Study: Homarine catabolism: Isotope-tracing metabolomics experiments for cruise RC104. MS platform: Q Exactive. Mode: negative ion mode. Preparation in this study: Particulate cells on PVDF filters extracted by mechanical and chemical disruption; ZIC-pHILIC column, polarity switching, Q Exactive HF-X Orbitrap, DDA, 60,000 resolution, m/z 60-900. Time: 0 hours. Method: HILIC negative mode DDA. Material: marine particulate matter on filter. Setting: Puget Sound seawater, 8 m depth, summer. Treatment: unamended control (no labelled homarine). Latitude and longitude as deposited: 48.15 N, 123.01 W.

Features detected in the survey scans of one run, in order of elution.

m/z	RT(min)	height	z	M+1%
69.0081	19.82	3.9e4	-	-
107.0367	19.82	2.7e4	-	-
203.9282	19.82	2.3e4	-	-
176.0568	19.82	2.1e4	-	-
324.8824	19.82	1.9e4	-	-
153.0295	19.82	1.8e4	-	-
242.9215	19.82	1.5e4	-	-
121.0588	19.82	1.4e4	-	-
82.0478	19.82	1.4e4	-	-
73.0156	19.82	1.3e4	-	-
249.9659	19.82	1.3e4	-	-
135.0381	19.82	1.2e4	-	-
153.0658	19.82	1.2e4	-	-
212.2364	19.84	3.6e4	-	-
211.9115	19.84	3.4e4	-	-
99.0550	19.84	1.8e4	-	-
115.0289	19.84	1.5e4	-	-
206.1623	19.84	1.4e4	-	-
226.0728	19.84	1.2e4	-	-
123.7228	19.84	1.2e4	-	-
141.0003	19.85	6.9e4	-	-
121.0282	19.85	3.2e4	-	-
137.0538	19.85	1.9e4	-	-
228.0694	19.85	1.9e4	-	-
93.0445	19.85	1.8e4	-	-
96.0315	19.85	1.5e4	-	-
102.0184	19.85	1.3e4	-	-
92.9999	19.85	1.3e4	-	-
122.9663	19.85	1.2e4	-	-
228.0884	19.88	2.6e4	-	-
193.0724	19.88	2.5e4	-	-
72.0078	19.88	1.7e4	-	-
211.2792	19.90	3.7e4	-	-
262.9119	19.90	1.3e4	-	-
79.0288	19.92	2.1e4	-	-
118.0034	19.92	1.9e4	-	-
215.0820	19.92	1.8e4	-	-
356.8936	19.92	1.7e4	-	-
274.9445	19.92	1.7e4	-	-
211.0664	19.92	1.4e4	-	-
